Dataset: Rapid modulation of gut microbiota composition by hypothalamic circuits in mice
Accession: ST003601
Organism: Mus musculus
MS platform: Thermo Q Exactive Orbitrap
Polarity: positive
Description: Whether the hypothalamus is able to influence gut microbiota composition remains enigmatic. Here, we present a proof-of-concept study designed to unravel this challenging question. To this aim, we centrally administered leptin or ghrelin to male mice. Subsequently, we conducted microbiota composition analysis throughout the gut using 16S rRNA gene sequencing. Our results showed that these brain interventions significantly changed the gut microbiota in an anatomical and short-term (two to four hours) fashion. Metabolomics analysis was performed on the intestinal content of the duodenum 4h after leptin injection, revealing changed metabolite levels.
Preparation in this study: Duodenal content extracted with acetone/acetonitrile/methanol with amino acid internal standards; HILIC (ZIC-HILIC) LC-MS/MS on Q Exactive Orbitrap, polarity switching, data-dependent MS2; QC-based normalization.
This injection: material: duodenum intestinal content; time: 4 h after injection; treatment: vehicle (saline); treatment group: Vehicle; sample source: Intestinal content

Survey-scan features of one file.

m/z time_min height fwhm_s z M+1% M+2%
143.118 7.84 5.9e4 45 - - -
440.277 7.89 1.7e6 13 1 25 -
110.020 7.89 1.0e6 52 - - -
314.207 7.89 8.0e5 13 - - -
435.260 7.89 7.4e5 13 - - -
395.290 7.89 4.8e5 10 - - -
343.295 7.89 4.5e5 13 - - -
64.016 7.89 3.7e5 42 - - -
128.082 7.89 2.5e5 19 - - -
449.276 7.89 2.0e5 16 - - -
274.176 7.89 2.0e5 16 - - -
82.042 7.89 1.5e5 71 - - -
111.055 7.89 1.1e5 58 - - -
130.533 7.89 1.1e5 62 - - -
131.533 7.89 9.8e4 49 - - -
150.077 7.89 9.2e4 65 - - -
151.096 7.89 9.1e4 49 - - -
138.995 7.89 8.3e4 42 - - -
85.061 7.89 8.2e4 127 - - -
179.064 7.89 8.1e4 58 - - -
195.088 7.89 5.4e4 71 - - -
102.091 7.94 1.7e6 111 - - -
206.045 7.94 1.7e6 13 - - -
379.295 7.94 1.4e6 13 - - -
401.275 7.94 1.2e6 13 1 20 -
182.985 7.94 1.0e6 20 - - -
316.175 7.94 8.3e5 13 - - -
60.045 7.94 7.2e5 23 - - -
79.029 7.94 6.2e5 42 - - -
141.113 7.94 4.5e5 39 - - -
138.091 7.94 4.4e5 13 - - -
128.107 7.94 4.1e5 16 - - -
124.076 7.94 3.4e5 16 - - -
360.194 7.94 3.3e5 19 - - -
290.196 7.94 2.8e5 16 - - -
121.065 7.94 1.6e5 16 - - -
113.071 7.94 1.2e5 62 - - -
185.128 7.94 1.1e5 46 - - -
197.001 7.94 9.9e4 20 - - -
184.985 7.94 9.9e4 32 - - -
112.076 7.94 9.2e4 55 - - -
110.522 7.94 9.2e4 75 - - -
67.029 7.94 8.5e4 46 - - -
122.084 7.94 6.8e4 23 - - -
130.061 7.94 5.8e4 52 - - -
80.037 7.94 5.4e4 20 - - -
109.076 7.94 5.0e4 20 - - -
72.081 8.00 1.5e6 16 - - -
130.109 8.00 1.5e6 13 - - -
512.344 8.00 1.5e6 13 - - -
597.287 8.00 8.0e5 10 - - -
130.123 8.00 7.5e5 13 - - -
96.064 8.00 4.2e5 293 - - -
695.377 8.00 2.3e5 16 - - -
445.302 8.00 2.2e5 20 - - -
350.207 8.00 2.1e5 26 - - -
359.144 8.00 1.2e5 16 - - -
120.102 8.00 8.4e4 58 - - -
226.118 8.00 8.4e4 169 - - -
304.175 8.05 1.3e6 13 - - -
334.179 8.05 5.7e5 10 - - -
433.246 8.05 2.0e5 29 - - -
224.012 8.05 1.3e5 78 - - -
413.275 8.11 8.3e5 13 - - -
346.233 8.11 7.9e5 20 1 15 -
473.297 8.11 3.6e5 13 - - -
336.191 8.11 3.5e5 16 1 20 -
318.181 8.11 3.1e5 13 - - -
83.066 8.11 1.8e5 17 - - -
83.046 8.11 4.7e4 13 - - -
794.605 8.16 8.8e5 17 1 52 28
792.589 8.16 5.1e5 13 1 29 -
387.260 8.16 3.5e5 13 - - -
768.552 8.16 3.2e5 17 - - -
217.154 8.22 1.7e6 13 - - -
768.588 8.22 9.8e5 13 1 55 -
87.175 8.22 8.6e5 10 - - -
458.297 8.22 3.7e5 30 - - -
770.567 8.22 3.7e5 10 - - -
360.212 8.22 3.2e5 17 - - -
87.286 8.22 2.6e5 10 - - -
887.681 8.22 2.0e5 13 - - -
140.081 8.22 1.4e5 17 - - -
87.398 8.27 9.8e5 17 - - -
399.260 8.27 7.1e5 32 - - -
87.510 8.27 3.0e5 10 - - -
84.394 8.27 2.8e5 13 - - -
184.065 8.27 1.6e5 20 - - -
83.072 8.27 5.5e4 33 - - -
144.081 8.33 1.5e6 13 - - -
772.584 8.33 1.1e6 20 1 49 -
105.104 8.33 5.6e5 23 - - -
189.640 8.33 4.4e5 13 - - -
744.553 8.33 4.0e5 13 - - -
374.228 8.33 3.9e5 29 - - -
189.891 8.33 1.7e5 13 - - -
443.286 8.33 1.6e5 17 - - -
83.066 8.33 1.4e5 101 - - -
431.286 8.33 1.3e5 20 - - -
800.615 8.38 5.7e5 20 - - -
60.081 8.44 1.5e6 16 - - -
307.222 8.44 1.1e6 10 - - -
746.604 8.44 1.0e6 13 - - -
732.553 8.44 9.6e5 13 1 40 -
889.699 8.44 9.4e5 13 - - -
215.139 8.44 8.6e5 19 - - -
744.589 8.44 8.0e5 16 - - -
429.270 8.44 7.6e5 29 1 30 -
814.630 8.44 6.6e5 20 1 27 -
442.266 8.49 4.3e5 13 - - -
263.139 8.54 1.7e6 16 1 23 -
209.092 8.54 1.3e6 13 - - -
74.096 8.54 1.1e6 13 - - -
385.244 8.54 8.2e5 16 - - -
138.122 8.54 7.7e5 9 - - -
75.031 8.54 7.4e5 9 - - -
500.307 8.54 3.7e5 26 - - -
463.255 8.54 2.4e5 32 - - -
400.263 8.54 1.9e5 29 - - -
159.113 8.59 1.8e6 13 - - -
104.099 8.59 8.5e5 22 - - -
110.020 8.59 8.3e5 35 - - -
182.985 8.59 8.0e5 32 - - -
146.980 8.59 6.4e5 22 - - -
320.163 8.59 5.9e5 16 - - -
76.076 8.59 5.9e5 16 - - -
72.081 8.59 4.9e5 16 - - -
290.159 8.59 4.3e5 19 - - -
417.270 8.59 4.0e5 16 - - -
364.189 8.59 2.8e5 32 - - -
85.028 8.59 2.3e5 29 - - -
61.084 8.59 1.4e5 32 - - -
130.097 8.65 1.6e6 13 - - -
555.309 8.65 1.5e6 19 - - -
144.982 8.65 1.2e6 22 - - -
811.668 8.65 1.2e6 10 - - -
484.313 8.65 9.6e5 13 - - -
360.212 8.65 9.3e5 19 - - -
204.119 8.65 8.2e5 26 - - -
235.111 8.65 6.8e5 13 - - -
112.051 8.65 6.5e5 13 - - -
504.281 8.65 5.6e5 19 - - -
326.207 8.65 4.4e5 19 - - -
88.039 8.65 3.5e5 35 - - -
88.076 8.65 3.2e5 35 - - -
393.212 8.65 2.1e5 23 - - -
142.123 8.65 1.7e5 26 - - -
813.683 8.70 1.8e6 13 1 57 18
359.228 8.70 1.7e6 26 1 17 -
295.165 8.70 1.5e6 19 - - -
300.191 8.70 1.4e6 16 1 16 -
231.170 8.70 1.1e6 10 - - -
302.149 8.70 7.7e5 10 - - -
785.653 8.70 6.6e5 10 - - -
312.191 8.70 5.9e5 10 - - -
147.115 8.70 5.7e5 16 - - -
759.635 8.70 5.1e5 10 - - -
670.379 8.70 4.5e5 10 - - -
787.665 8.70 3.9e5 16 - - -
831.693 8.70 3.5e5 10 - - -
445.266 8.70 2.8e5 19 - - -
444.281 8.70 2.7e5 16 - - -
407.228 8.70 2.6e5 16 - - -
515.319 8.70 1.6e5 16 - - -
85.084 8.70 1.2e5 48 - - -
139.087 8.70 1.1e5 23 - - -
140.082 8.70 1.0e5 42 - - -
173.128 8.76 1.7e6 13 - - -
731.606 8.76 1.3e6 10 1 48 -
345.213 8.76 1.2e6 13 - - -
161.092 8.76 1.1e6 13 - - -
717.589 8.76 9.2e5 10 - - -
442.266 8.76 8.8e5 10 - - -
146.111 8.76 6.0e5 16 - - -
150.077 8.76 5.7e5 13 - - -
67.042 8.76 5.6e5 32 - - -
415.255 8.76 5.6e5 16 - - -
141.123 8.76 4.6e5 10 - - -
72.081 8.76 4.1e5 13 - - -
120.056 8.76 2.8e5 81 - - -
115.087 8.76 1.9e5 55 - - -
392.185 8.76 1.8e5 16 - - -
354.336 8.76 1.2e5 87 - - -
83.050 8.76 1.1e5 39 - - -
431.250 8.81 7.7e5 16 - - -
146.124 8.81 5.9e5 16 - - -
350.174 8.81 3.8e5 19 - - -
330.202 8.81 2.9e5 13 - - -
184.064 8.81 2.8e5 16 - - -
118.086 8.86 1.6e6 39 - - -
144.081 8.86 1.4e6 19 - - -
118.065 8.86 1.1e6 16 - - -
560.308 8.86 7.2e5 19 1 36 -
146.124 8.86 6.8e5 13 - - -
130.109 8.86 5.8e5 23 - - -
389.185 8.86 5.3e5 10 - - -
391.200 8.86 5.3e5 10 - - -
719.568 8.86 4.1e5 10 - - -
132.138 8.86 3.6e5 13 - - -
474.292 8.86 2.9e5 16 - - -
192.102 8.86 2.5e5 13 - - -
456.281 8.86 2.1e5 13 - - -
180.102 8.86 2.1e5 13 - - -
74.023 8.86 1.9e5 23 - - -
377.185 8.86 1.7e5 13 - - -
194.117 8.86 1.5e5 42 - - -
69.045 8.86 1.3e5 23 - - -
831.532 8.86 1.1e5 13 - - -
106.052 8.86 8.6e4 23 - - -
480.345 8.92 1.6e6 10 - - -
417.234 8.92 1.0e6 16 - - -
274.176 8.92 9.6e5 26 1 18 -
433.265 8.92 7.3e5 16 1 26 -
184.072 8.92 6.6e5 26 - - -
346.197 8.92 6.4e5 13 - - -
114.091 8.92 5.2e5 16 - - -
186.113 8.92 2.6e5 13 - - -
359.103 8.92 2.5e5 13 - - -
112.076 8.92 1.8e5 23 - - -
101.071 8.92 1.1e5 29 - - -
155.118 8.92 9.7e4 32 - - -
176.128 8.97 8.9e5 13 - - -
223.108 8.97 6.9e5 13 - - -
371.229 8.97 4.6e5 19 - - -
83.081 8.97 3.2e5 42 - - -
267.134 9.03 1.5e6 13 - - -
91.095 9.03 4.8e5 13 - - -
548.370 9.03 3.0e5 13 - - -
131.081 9.03 2.6e5 13 - - -
145.133 9.08 1.3e6 23 - - -
138.048 9.08 1.2e6 16 - - -
508.340 9.08 5.3e5 10 - - -
113.071 9.08 4.6e5 13 - - -
486.291 9.08 2.6e5 20 - - -
440.336 9.08 1.2e5 61 - - -
83.067 9.08 8.3e4 61 - - -
131.533 9.08 7.6e4 29 - - -
155.069 9.13 1.7e6 13 - - -
112.050 9.13 1.6e6 13 - - -
158.068 9.13 1.6e6 13 - - -
468.308 9.13 1.4e6 10 - - -
104.053 9.13 1.3e6 13 - - -
172.097 9.13 6.9e5 19 - - -
297.144 9.13 6.6e5 16 - - -
102.055 9.13 6.4e5 13 - - -
286.176 9.13 6.3e5 16 - - -
79.029 9.13 6.0e5 52 - - -
219.134 9.13 4.7e5 19 - - -
276.144 9.13 3.9e5 23 - - -
331.197 9.13 2.9e5 19 - - -
130.050 9.13 2.8e5 13 - - -
85.067 9.13 1.4e5 39 - - -
143.082 9.13 1.2e5 32 - - -
502.287 9.13 1.1e5 26 - - -
290.171 9.13 1.0e5 26 - - -
489.272 9.13 8.2e4 23 - - -
409.313 9.13 5.5e4 26 - - -
630.308 9.19 1.5e6 13 - - -
318.202 9.19 1.4e6 16 1 14 -
202.118 9.19 9.3e5 26 - - -
101.060 9.19 9.2e5 19 - - -
508.376 9.19 7.7e5 10 - - -
114.091 9.19 5.3e5 29 - - -
533.325 9.19 3.2e5 16 1 26 -
187.108 9.19 2.3e5 42 - - -
419.250 9.19 1.9e5 16 - - -
128.082 9.19 1.4e5 42 - - -
175.109 9.19 1.1e5 23 - - -
462.264 9.19 9.2e4 32 - - -
106.052 9.19 7.4e4 32 - - -
84.044 9.19 7.2e4 26 - - -
162.058 9.24 1.4e6 13 - - -
61.040 9.24 1.2e6 32 - - -
64.016 9.24 9.5e5 32 - - -
304.186 9.24 9.0e5 23 1 15 -
316.186 9.24 5.3e5 19 1 25 -
144.065 9.24 3.7e5 16 - - -
430.265 9.24 2.3e5 42 - - -
129.066 9.24 2.3e5 74 - - -
401.239 9.24 2.3e5 19 - - -
161.092 9.24 2.2e5 9 - - -
621.324 9.24 2.2e5 19 - - -
138.067 9.24 7.5e4 16 - - -
81.025 9.24 6.6e4 64 - - -
120.065 9.29 5.7e5 16 - - -
60.081 9.29 5.4e5 51 - - -
243.133 9.29 2.4e5 13 - - -
336.158 9.29 1.7e5 13 - - -
501.303 9.29 1.5e5 13 - - -
184.933 9.29 9.4e4 22 - - -
92.037 9.29 8.2e4 32 - - -
358.196 9.29 5.5e4 32 - - -
116.082 9.35 1.4e5 16 - - -
433.229 9.35 1.3e5 10 - - -
375.223 9.40 1.6e6 13 1 17 -
167.048 9.40 1.3e6 10 - - -
377.185 9.40 4.9e5 10 - - -
147.076 9.40 3.8e5 16 - - -
111.055 9.40 1.9e5 48 - - -
211.075 9.40 1.3e5 16 - - -
716.062 9.40 7.8e4 19 - - -
713.067 9.46 1.4e6 19 - - -
346.197 9.46 2.4e5 19 - - -
285.047 9.46 2.3e5 22 - - -
461.260 9.46 2.3e5 23 - - -
707.075 9.46 1.6e5 19 - - -
552.059 9.46 1.4e5 13 - - -
232.043 9.46 7.0e4 13 - - -
391.200 9.46 6.9e4 19 - - -
177.043 9.51 1.3e6 26 - - -
709.073 9.51 6.6e5 19 - - -
456.281 9.51 3.6e5 19 1 22 -
256.096 9.51 1.1e5 13 - - -
553.059 9.51 9.3e4 13 - - -
554.057 9.51 8.8e4 13 - - -
100.039 9.51 6.8e4 55 - - -
86.024 9.51 4.0e4 13 - - -
239.052 9.56 7.6e5 13 - - -
283.128 9.56 1.8e5 16 - - -
86.096 9.62 1.6e6 35 - - -
447.244 9.62 1.1e6 9 1 18 -
758.569 9.62 9.6e5 22 1 37 21
159.113 9.62 8.8e5 9 - - -
403.218 9.62 8.5e5 13 - - -
334.185 9.62 8.3e5 13 1 21 -
295.129 9.62 7.9e5 16 1 15 -
136.043 9.62 7.9e5 9 - - -
123.103 9.62 6.0e5 13 - - -
446.260 9.62 5.3e5 13 - - -
363.169 9.62 3.8e5 13 - - -
322.143 9.62 2.2e5 19 - - -
330.202 9.62 2.1e5 19 - - -
306.279 9.62 1.8e5 52 - - -
382.197 9.62 1.6e5 23 - - -
397.244 9.62 1.3e5 16 - - -
142.086 9.62 1.3e5 19 - - -
318.148 9.62 1.0e5 13 - - -
181.072 9.62 8.8e4 19 - - -
68.050 9.62 5.7e4 32 - - -
247.129 9.67 1.6e6 16 1 10 -
119.083 9.67 1.5e6 13 - - -
146.117 9.67 7.7e5 32 - - -
215.139 9.67 7.3e5 19 1 12 -
357.213 9.67 6.7e5 22 1 13 -
318.166 9.67 6.3e5 16 - - -
387.223 9.67 6.2e5 19 - - -
786.600 9.67 6.1e5 22 - - -
423.260 9.67 5.4e5 13 1 25 -
273.108 9.67 3.5e5 16 - - -
286.176 9.67 3.4e5 19 - - -
376.186 9.67 2.7e5 19 - - -
416.250 9.67 2.2e5 22 - - -
460.276 9.67 2.1e5 45 - - -
703.320 9.67 1.9e5 16 - - -
782.568 9.67 1.7e5 22 1 67 -
217.154 9.67 1.6e5 29 - - -
297.144 9.67 1.5e5 22 - - -
441.216 9.67 1.5e5 16 - - -
477.281 9.67 1.5e5 19 - - -
81.042 9.67 1.3e5 35 - - -
130.109 9.67 1.3e5 26 - - -
125.071 9.67 1.2e5 74 - - -
788.608 9.67 1.2e5 22 - - -
344.181 9.67 9.1e4 19 - - -
153.102 9.67 8.2e4 42 - - -
152.050 9.67 7.5e4 32 - - -
304.186 9.72 5.6e5 29 1 14 -
316.186 9.72 5.3e5 19 - - -
243.134 9.72 4.0e5 19 - - -
242.150 9.72 3.5e5 16 - - -
141.102 9.72 1.4e5 26 - - -
93.045 9.72 8.4e4 65 - - -
130.123 9.72 6.3e4 29 - - -
96.057 9.72 5.7e4 58 - - -
184.064 9.78 1.5e6 13 - - -
203.139 9.78 1.2e6 22 - - -
148.060 9.78 8.6e5 19 - - -
331.197 9.78 7.3e5 19 - - -
104.071 9.78 7.0e5 71 - - -
272.160 9.78 5.5e5 13 - - -
472.276 9.78 3.9e5 16 - - -
458.261 9.78 3.1e5 13 - - -
361.207 9.78 2.8e5 29 - - -
115.070 9.78 2.3e5 22 - - -
187.108 9.78 1.7e5 19 - - -
86.060 9.78 1.6e5 39 - - -
83.064 9.78 1.6e5 22 - - -
543.313 9.78 1.5e5 19 - - -
281.149 9.78 1.4e5 19 - - -
547.308 9.78 1.3e5 13 - - -
127.086 9.78 1.2e5 77 - - -
521.512 9.78 8.4e4 61 - - -
184.985 9.78 8.0e4 13 - - -
338.170 9.78 7.6e4 16 - - -
502.497 9.78 6.9e4 29 - - -
156.077 9.78 6.4e4 22 - - -
101.071 9.78 5.6e4 32 - - -
98.060 9.78 4.7e4 39 - - -
294.144 9.83 1.5e6 10 - - -
334.197 9.83 7.8e5 16 1 13 -
